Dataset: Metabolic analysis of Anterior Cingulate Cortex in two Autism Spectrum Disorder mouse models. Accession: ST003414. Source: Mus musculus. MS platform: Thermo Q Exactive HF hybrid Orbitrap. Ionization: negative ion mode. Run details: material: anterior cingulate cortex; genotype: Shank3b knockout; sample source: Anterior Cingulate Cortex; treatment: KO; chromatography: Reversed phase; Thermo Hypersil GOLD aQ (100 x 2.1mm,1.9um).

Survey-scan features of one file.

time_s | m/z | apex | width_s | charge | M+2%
79 | 648.095 | 1.2e6 | 3 | - | -
79 | 365.118 | 1.1e6 | 4 | - | -
79 | 240.060 | 1.1e6 | 3 | - | -
79 | 256.035 | 7.8e5 | 4 | - | -
79 | 323.088 | 7.6e5 | 3 | - | -
79 | 593.020 | 7.4e5 | 4 | - | -
79 | 226.071 | 7.4e5 | 4 | - | -
79 | 659.050 | 7.1e5 | 5 | - | -
79 | 351.153 | 7.1e5 | 4 | - | -
79 | 477.042 | 7.0e5 | 4 | - | -
79 | 548.091 | 6.8e5 | 3 | - | -
79 | 730.100 | 5.9e5 | 3 | - | -
79 | 247.001 | 5.8e5 | 6 | - | -
79 | 199.023 | 5.5e5 | 4 | - | -
79 | 545.099 | 5.2e5 | 3 | - | -
79 | 435.021 | 4.8e5 | 3 | - | -
79 | 664.069 | 4.8e5 | 3 | - | -
79 | 379.065 | 4.4e5 | 3 | - | -
79 | 214.997 | 4.2e5 | 5 | - | -
79 | 493.016 | 3.9e5 | 3 | - | -
79 | 465.053 | 3.8e5 | 3 | - | -
79 | 239.066 | 3.8e5 | 5 | - | -
79 | 643.076 | 3.8e5 | 4 | - | -
79 | 152.045 | 3.6e5 | 4 | - | -
79 | 757.027 | 3.4e5 | 4 | - | -
79 | 461.068 | 3.3e5 | 3 | - | -
79 | 399.064 | 2.9e5 | 3 | - | -
79 | 269.076 | 2.8e5 | 3 | - | -
79 | 828.079 | 2.8e5 | 3 | - | -
79 | 690.998 | 2.6e5 | 4 | - | -
79 | 394.004 | 2.4e5 | 7 | - | -
79 | 150.018 | 2.4e5 | 3 | - | -
79 | 326.157 | 2.2e5 | 3 | - | -
79 | 595.019 | 2.2e5 | 3 | - | -
79 | 292.042 | 2.1e5 | 3 | - | -
79 | 762.046 | 2.0e5 | 3 | - | -
79 | 563.031 | 2.0e5 | 3 | - | -
79 | 547.058 | 2.0e5 | 3 | - | -
79 | 165.077 | 2.0e5 | 5 | - | -
79 | 390.020 | 2.0e5 | 3 | - | -
79 | 426.982 | 1.8e5 | 6 | - | -
79 | 326.062 | 1.8e5 | 3 | - | -
79 | 296.027 | 1.6e5 | 3 | - | -
79 | 409.978 | 1.6e5 | 4 | - | -
80 | 265.081 | 7.6e5 | 3 | - | -
80 | 169.012 | 6.9e5 | 4 | - | -
80 | 474.050 | 5.8e5 | 6 | - | -
80 | 119.035 | 4.8e5 | 7 | - | -
80 | 463.064 | 4.7e5 | 3 | - | -
80 | 572.027 | 4.2e5 | 7 | - | -
80 | 308.016 | 3.3e5 | 3 | - | -
80 | 244.975 | 3.2e5 | 7 | - | -
80 | 405.994 | 3.1e5 | 4 | - | -
80 | 236.066 | 3.0e5 | 12 | - | -
80 | 773.002 | 2.8e5 | 4 | - | -
80 | 369.044 | 2.7e5 | 5 | - | -
80 | 503.971 | 2.6e5 | 3 | - | -
80 | 246.004 | 2.6e5 | 5 | - | -
80 | 168.019 | 2.3e5 | 4 | - | -
80 | 243.977 | 1.9e5 | 3 | - | -
80 | 590.001 | 1.5e5 | 5 | - | -
81 | 588.001 | 8.9e5 | 7 | - | -
81 | 603.976 | 7.9e5 | 7 | - | -
81 | 521.972 | 7.7e5 | 7 | - | -
81 | 220.083 | 7.3e5 | 7 | - | -
81 | 362.052 | 6.9e5 | 5 | - | -
81 | 685.979 | 5.0e5 | 7 | - | -
81 | 141.049 | 3.7e5 | 10 | - | -
81 | 670.005 | 3.6e5 | 7 | - | -
81 | 701.953 | 3.5e5 | 8 | - | -
81 | 489.993 | 3.2e5 | 4 | - | -
81 | 291.017 | 3.1e5 | 4 | - | -
81 | 294.038 | 2.6e5 | 5 | - | -
81 | 783.958 | 2.6e5 | 4 | - | -
81 | 523.970 | 2.4e5 | 6 | - | -
81 | 605.975 | 2.3e5 | 7 | - | -
81 | 491.982 | 2.3e5 | 6 | - | -
81 | 278.063 | 2.2e5 | 4 | - | -
81 | 571.995 | 1.9e5 | 5 | - | -
81 | 442.956 | 1.6e5 | 6 | - | -
82 | 223.083 | 1.1e6 | 5 | - | -
82 | 103.041 | 6.1e5 | 5 | - | -
82 | 341.110 | 5.9e5 | 3 | - | -
82 | 185.044 | 4.7e5 | 4 | - | -
82 | 205.036 | 4.1e5 | 5 | - | -
82 | 357.087 | 3.8e5 | 4 | - | -
82 | 455.086 | 3.1e5 | 5 | - | -
82 | 619.949 | 2.8e5 | 7 | - | -
83 | 166.019 | 1.1e6 | 4 | - | -
83 | 233.031 | 9.9e5 | 6 | - | -
83 | 163.062 | 9.2e5 | 4 | - | -
83 | 142.999 | 9.0e5 | 6 | - | -
83 | 145.015 | 7.1e5 | 6 | - | -
83 | 212.055 | 6.7e5 | 5 | - | -
83 | 382.102 | 6.2e5 | 3 | - | -
83 | 178.019 | 6.0e5 | 3 | - | -
83 | 173.094 | 5.8e5 | 3 | - | -
83 | 196.986 | 5.3e5 | 5 | - | -
83 | 450.968 | 4.9e5 | 5 | - | -
83 | 352.990 | 4.2e5 | 5 | - | -
83 | 243.063 | 4.0e5 | 4 | - | -
83 | 228.029 | 3.9e5 | 4 | - | -
83 | 192.034 | 3.9e5 | 4 | - | -
83 | 255.013 | 3.9e5 | 5 | - | -
83 | 270.987 | 3.8e5 | 5 | - | -
83 | 111.009 | 3.8e5 | 6 | - | -
83 | 269.124 | 3.7e5 | 4 | - | -
83 | 285.098 | 3.6e5 | 4 | - | -
83 | 368.964 | 3.4e5 | 6 | - | -
83 | 466.941 | 3.2e5 | 6 | - | -
83 | 181.013 | 3.2e5 | 5 | - | -
83 | 274.037 | 3.1e5 | 4 | - | -
83 | 141.024 | 2.7e5 | 16 | - | -
83 | 112.989 | 2.4e5 | 3 | - | -
83 | 434.994 | 2.3e5 | 4 | - | -
83 | 156.983 | 2.2e5 | 5 | - | -
83 | 209.005 | 2.0e5 | 9 | - | -
83 | 532.969 | 1.9e5 | 4 | - | -
83 | 115.004 | 1.6e5 | 6 | - | -
83 | 448.986 | 1.5e5 | 4 | - | -
83 | 127.997 | 1.4e5 | 7 | - | -
84 | 598.956 | 1.0e6 | 7 | 1 | 25
84 | 394.030 | 6.0e5 | 7 | - | -
84 | 485.005 | 4.4e5 | 7 | - | -
84 | 404.960 | 4.3e5 | 8 | - | -
84 | 582.982 | 4.2e5 | 7 | 1 | -
84 | 306.982 | 3.9e5 | 8 | - | -
84 | 378.056 | 3.8e5 | 6 | - | -
84 | 296.053 | 3.7e5 | 6 | - | -
84 | 410.004 | 3.5e5 | 6 | - | -
84 | 387.027 | 3.3e5 | 7 | - | -
84 | 574.010 | 3.2e5 | 5 | - | -
84 | 548.943 | 2.8e5 | 4 | - | -
84 | 255.133 | 2.6e5 | 9 | - | -
84 | 228.086 | 2.6e5 | 7 | - | -
84 | 698.932 | 2.3e5 | 7 | - | -
84 | 271.107 | 2.1e5 | 8 | - | -
84 | 826.859 | 1.8e5 | 7 | - | -
84 | 778.938 | 1.6e5 | 6 | - | -
84 | 252.040 | 1.4e5 | 9 | - | -
84 | 540.914 | 1.4e5 | 8 | - | -
84 | 145.051 | 1.4e5 | 7 | - | -
84 | 584.940 | 1.3e5 | 7 | - | -
84 | 494.006 | 1.2e5 | 6 | - | -
84 | 362.082 | 1.1e5 | 5 | - | -
84 | 796.910 | 1.1e5 | 5 | - | -
85 | 500.979 | 1.3e6 | 7 | 1 | 17
85 | 630.904 | 1.1e6 | 7 | 1 | 37
85 | 548.901 | 7.3e5 | 8 | 1 | 41
85 | 227.102 | 7.2e5 | 13 | - | -
85 | 712.908 | 6.5e5 | 7 | - | -
85 | 322.956 | 5.5e5 | 9 | - | -
85 | 696.934 | 5.4e5 | 7 | - | -
85 | 420.934 | 5.0e5 | 8 | - | -
85 | 492.007 | 4.9e5 | 6 | - | -
85 | 476.033 | 4.6e5 | 6 | - | -
85 | 728.882 | 4.3e5 | 7 | - | -
85 | 399.981 | 4.2e5 | 16 | - | -
85 | 646.878 | 3.6e5 | 7 | 1 | 51
85 | 338.930 | 3.4e5 | 9 | - | -
85 | 680.960 | 3.0e5 | 7 | - | -
85 | 810.886 | 2.9e5 | 6 | - | -
85 | 589.983 | 2.8e5 | 6 | - | -
85 | 502.937 | 2.6e5 | 8 | - | -
85 | 280.079 | 2.6e5 | 5 | - | -
85 | 518.911 | 2.5e5 | 8 | - | -
85 | 298.932 | 2.4e5 | 9 | - | -
85 | 312.027 | 2.3e5 | 6 | - | -
85 | 794.912 | 2.3e5 | 6 | - | -
85 | 572.862 | 2.2e5 | 7 | - | -
85 | 714.906 | 2.1e5 | 7 | - | -
85 | 730.880 | 2.0e5 | 7 | - | -
85 | 507.980 | 2.0e5 | 7 | - | -
85 | 396.910 | 2.0e5 | 8 | - | -
85 | 460.059 | 1.9e5 | 7 | - | -
85 | 572.919 | 1.9e5 | 7 | - | -
85 | 325.018 | 1.8e5 | 7 | - | -
85 | 616.887 | 1.8e5 | 6 | - | -
85 | 558.036 | 1.8e5 | 5 | - | -
85 | 388.986 | 1.7e5 | 8 | - | -
85 | 708.890 | 1.6e5 | 6 | - | -
85 | 422.931 | 1.4e5 | 7 | - | -
85 | 812.883 | 1.4e5 | 5 | - | -
85 | 240.953 | 1.4e5 | 9 | - | -
85 | 671.988 | 1.3e5 | 6 | - | -
85 | 494.887 | 1.2e5 | 9 | - | -
85 | 521.033 | 1.2e5 | 7 | - | -
86 | 512.934 | 8.9e5 | 11 | - | -
86 | 392.939 | 6.3e5 | 9 | - | -
86 | 243.076 | 5.0e5 | 14 | - | -
86 | 496.961 | 4.5e5 | 12 | - | -
86 | 490.916 | 4.3e5 | 9 | - | -
86 | 611.910 | 4.2e5 | 10 | 1 | 32
86 | 376.964 | 3.8e5 | 9 | - | -
86 | 474.942 | 3.7e5 | 9 | - | -
86 | 224.979 | 3.7e5 | 9 | - | -
86 | 595.936 | 3.2e5 | 10 | 1 | -
86 | 654.866 | 3.0e5 | 7 | - | -
86 | 412.884 | 2.8e5 | 9 | - | -
86 | 499.917 | 2.6e5 | 11 | 1 | -
86 | 670.840 | 2.5e5 | 7 | - | -
86 | 709.888 | 2.5e5 | 8 | 1 | 37
86 | 436.908 | 2.4e5 | 8 | - | -
86 | 506.890 | 2.3e5 | 8 | - | -
86 | 556.887 | 2.3e5 | 7 | - | -
86 | 278.987 | 2.2e5 | 10 | - | -
86 | 638.892 | 2.2e5 | 7 | - | -
86 | 600.914 | 2.1e5 | 7 | - | -
86 | 752.843 | 1.9e5 | 5 | - | -
86 | 588.893 | 1.8e5 | 7 | - | -
86 | 428.858 | 1.7e5 | 8 | - | -
86 | 515.891 | 1.7e5 | 10 | 1 | -
86 | 486.963 | 1.7e5 | 7 | - | -
86 | 510.861 | 1.6e5 | 7 | - | -
86 | 492.914 | 1.5e5 | 7 | - | -
86 | 458.968 | 1.4e5 | 8 | - | -
86 | 744.855 | 1.4e5 | 6 | - | -
86 | 656.864 | 1.4e5 | 6 | - | -
86 | 401.939 | 1.3e5 | 14 | - | -
86 | 622.917 | 1.3e5 | 5 | - | -
86 | 556.945 | 1.2e5 | 6 | - | -
86 | 505.060 | 1.1e5 | 6 | - | -
86 | 400.978 | 1.1e5 | 13 | - | -
86 | 672.838 | 1.1e5 | 6 | - | -
87 | 529.906 | 1.0e6 | 11 | 1 | 27
87 | 497.958 | 8.8e5 | 10 | 1 | 11
87 | 528.908 | 6.0e5 | 11 | - | -
87 | 140.987 | 5.8e5 | 12 | - | -
87 | 294.961 | 4.3e5 | 10 | - | -
87 | 610.912 | 3.5e5 | 9 | - | -
87 | 408.913 | 3.5e5 | 9 | - | -
87 | 310.935 | 3.4e5 | 11 | - | -
87 | 398.983 | 3.0e5 | 14 | - | -
87 | 627.884 | 2.8e5 | 9 | 1 | -
87 | 594.938 | 2.6e5 | 9 | - | -
87 | 693.914 | 1.9e5 | 8 | 1 | -
87 | 481.985 | 1.8e5 | 9 | - | -
87 | 417.913 | 1.7e5 | 12 | - | -
87 | 692.915 | 1.5e5 | 6 | - | -
87 | 579.962 | 1.4e5 | 8 | - | -
87 | 394.937 | 1.4e5 | 8 | - | -
87 | 146.102 | 1.3e5 | 19 | - | -
87 | 146.083 | 1.2e5 | 11 | - | -
87 | 483.943 | 1.2e5 | 9 | - | -
88 | 319.936 | 1.4e5 | 18 | - | -
88 | 423.057 | 1.3e5 | 8 | - | -
88 | 410.910 | 1.1e5 | 7 | - | -
88 | 677.940 | 1.1e5 | 7 | - | -
88 | 414.957 | 8.4e5 | 15 | - | -
88 | 318.974 | 3.3e5 | 19 | - | -
88 | 626.886 | 1.7e5 | 9 | - | -
88 | 278.930 | 1.1e5 | 11 | - | -
89 | 316.980 | 9.2e5 | 20 | - | -
89 | 430.931 | 7.3e5 | 14 | - | -
89 | 416.953 | 3.6e5 | 15 | 1 | -
89 | 156.958 | 1.9e5 | 2 | - | -
89 | 214.906 | 1.3e5 | 15 | - | -
89 | 498.919 | 1.2e5 | 12 | - | -
89 | 325.079 | 1.1e5 | 8 | - | -
90 | 141.026 | 1.8e5 | 9 | - | -
90 | 292.035 | 1.6e5 | 12 | - | -
90 | 376.907 | 1.2e5 | 9 | - | -
90 | 334.949 | 5.4e5 | 18 | 1 | -
90 | 467.895 | 1.6e5 | 14 | - | -
90 | 591.918 | 1.2e5 | 13 | - | -
90 | 532.904 | 1.1e5 | 11 | - | -
91 | 233.011 | 1.5e5 | 12 | - | -
91 | 318.938 | 1.4e5 | 15 | - | -
91 | 140.988 | 2.5e5 | 3 | - | -
93 | 608.890 | 1.3e5 | 14 | - | -
93 | 303.962 | 1.2e5 | 23 | - | -
94 | 222.135 | 8.1e5 | 52 | 1 | -
94 | 193.024 | 3.9e5 | 5 | - | -
94 | 270.004 | 2.9e5 | 30 | - | -
94 | 208.998 | 1.3e5 | 6 | - | -
94 | 271.998 | 1.1e5 | 21 | - | -
95 | 322.059 | 2.1e5 | 24 | - | -
95 | 118.927 | 1.2e5 | 11 | - | -
95 | 483.118 | 1.2e5 | 13 | - | -
95 | 451.091 | 2.5e5 | 17 | - | -
95 | 194.989 | 1.4e5 | 3 | - | -
95 | 346.072 | 1.3e5 | 3 | - | -
95 | 607.892 | 1.3e5 | 14 | - | -
95 | 223.034 | 1.2e5 | 6 | - | -
96 | 112.986 | 9.2e5 | 5 | - | -
96 | 348.038 | 1.8e5 | 3 | - | -
96 | 261.004 | 1.8e5 | 5 | - | -
96 | 245.030 | 1.9e5 | 6 | - | -
96 | 330.079 | 1.9e5 | 3 | - | -
96 | 262.969 | 1.6e5 | 3 | - | -
96 | 328.113 | 1.6e5 | 3 | - | -
97 | 235.912 | 2.1e5 | 3 | - | -
97 | 508.916 | 1.7e5 | 8 | - | -
97 | 419.065 | 1.5e5 | 9 | - | -
97 | 509.914 | 1.3e5 | 19 | - | -
97 | 234.914 | 1.3e5 | 9 | - | -
97 | 510.912 | 1.1e5 | 17 | - | -
98 | 212.911 | 1.2e5 | 26 | - | -
98 | 174.108 | 1.1e5 | 39 | - | -
99 | 210.946 | 1.4e5 | 10 | - | -
100 | 236.043 | 2.1e5 | 1 | - | -
100 | 235.904 | 1.4e5 | 3 | - | -
100 | 234.987 | 1.2e5 | 7 | - | -
100 | 230.047 | 5.4e5 | 9 | - | -
100 | 246.021 | 5.3e5 | 8 | 1 | 10
101 | 234.990 | 1.1e5 | 14 | - | -
101 | 286.983 | 1.7e5 | 13 | - | -
102 | 111.022 | 1.3e5 | 4 | - | -
102 | 310.989 | 1.1e5 | 10 | - | -
102 | 346.057 | 5.5e5 | 18 | - | -
102 | 324.007 | 4.9e5 | 10 | - | -
102 | 149.048 | 2.8e5 | 10 | - | -
102 | 287.981 | 2.3e5 | 14 | - | -
102 | 150.040 | 2.2e5 | 10 | - | -
102 | 235.912 | 2.0e5 | 3 | - | -
102 | 234.914 | 1.2e5 | 3 | - | -
103 | 264.983 | 2.5e5 | 10 | - | -
103 | 326.001 | 2.0e5 | 10 | - | -
104 | 210.008 | 3.0e5 | 9 | - | -
104 | 325.004 | 1.2e6 | 10 | - | -
104 | 263.985 | 1.7e5 | 10 | - | -
104 | 117.056 | 1.6e5 | 10 | - | -
105 | 213.909 | 2.2e5 | 28 | - | -
105 | 235.988 | 2.1e5 | 23 | - | -
105 | 234.989 | 1.3e5 | 8 | - | -
106 | 235.985 | 2.0e5 | 16 | - | -
106 | 116.951 | 1.8e5 | 6 | - | -
106 | 289.046 | 1.2e5 | 26 | - | -
106 | 235.911 | 2.2e5 | 2 | - | -
106 | 236.043 | 2.1e5 | 4 | - | -
106 | 116.953 | 1.6e5 | 4 | - | -
106 | 339.074 | 1.3e5 | 22 | - | -
106 | 234.914 | 1.3e5 | 5 | - | -
107 | 235.908 | 2.6e5 | 19 | 1 | -
107 | 234.910 | 1.6e5 | 20 | - | -
107 | 235.044 | 1.3e5 | 4 | - | -
107 | 116.935 | 1.1e5 | 1 | - | -
108 | 290.044 | 2.2e5 | 24 | - | -
108 | 236.036 | 2.0e5 | 1 | - | -
108 | 378.099 | 1.7e5 | 22 | - | -
108 | 469.102 | 2.2e5 | 16 | 1 | -
108 | 236.040 | 2.6e5 | 6 | - | -
108 | 283.069 | 1.4e5 | 17 | - | -
109 | 116.951 | 2.1e5 | 4 | - | -
109 | 235.041 | 1.6e5 | 6 | - | -
110 | 262.070 | 2.2e5 | 10 | - | -
110 | 218.023 | 2.0e5 | 10 | - | -
110 | 278.044 | 1.8e5 | 9 | - | -
110 | 235.906 | 2.2e5 | 1 | - | -
111 | 297.006 | 1.3e5 | 11 | - | -
112 | 180.110 | 1.4e5 | 7 | - | -
112 | 354.062 | 1.4e5 | 9 | - | -
113 | 233.009 | 1.6e5 | 12 | - | -
113 | 349.948 | 1.4e5 | 10 | - | -
113 | 151.019 | 1.7e5 | 3 | - | -
114 | 356.029 | 4.4e5 | 12 | - | -
114 | 151.059 | 3.3e5 | 2 | - | -
114 | 357.027 | 8.5e5 | 11 | - | -
114 | 119.051 | 7.2e5 | 10 | - | -
115 | 150.993 | 3.6e5 | 2 | - | -
115 | 116.906 | 2.4e5 | 4 | - | -
115 | 116.925 | 1.2e5 | 8 | - | -
115 | 135.003 | 7.9e5 | 2 | - | -
115 | 151.019 | 2.0e5 | 4 | - | -
115 | 432.047 | 1.4e5 | 9 | - | -
115 | 358.024 | 1.4e5 | 11 | - | -
115 | 296.008 | 1.7e5 | 12 | - | -
115 | 237.917 | 3.5e5 | 21 | - | -
116 | 163.041 | 2.9e5 | 11 | - | -
116 | 236.042 | 2.3e5 | 6 | - | -
116 | 338.088 | 1.9e5 | 9 | - | -
116 | 251.953 | 1.7e5 | 4 | - | -
116 | 373.023 | 1.6e5 | 8 | - | -
116 | 235.044 | 1.4e5 | 13 | - | -
116 | 310.994 | 5.2e5 | 13 | - | -
116 | 217.035 | 3.5e5 | 13 | - | -
116 | 487.954 | 2.1e5 | 14 | - | -
116 | 333.974 | 1.9e5 | 14 | - | -
116 | 372.026 | 1.4e5 | 8 | - | -
116 | 328.983 | 4.4e5 | 11 | - | -
116 | 267.965 | 1.3e5 | 12 | - | -
116 | 253.971 | 1.1e5 | 12 | - | -
117 | 136.029 | 9.5e5 | 12 | - | -
117 | 433.045 | 2.6e5 | 9 | - | -
117 | 248.957 | 1.4e5 | 10 | - | -
117 | 428.931 | 2.9e5 | 13 | - | -
117 | 116.906 | 2.6e5 | 9 | - | -
117 | 232.963 | 1.5e5 | 10 | - | -
117 | 240.871 | 1.5e5 | 38 | - | -
117 | 208.978 | 1.2e5 | 13 | - | -
117 | 134.024 | 1.2e5 | 8 | - | -
117 | 309.027 | 2.8e5 | 9 | - | -
117 | 312.988 | 2.1e5 | 13 | - | -
117 | 332.976 | 1.2e5 | 19 | - | -
117 | 293.053 | 4.1e5 | 11 | - | -
117 | 206.983 | 3.1e5 | 12 | - | -
117 | 254.966 | 2.0e5 | 13 | - | -
117 | 303.991 | 1.1e5 | 11 | - | -
118 | 311.992 | 6.6e5 | 13 | - | -
118 | 133.016 | 2.8e5 | 10 | - | -
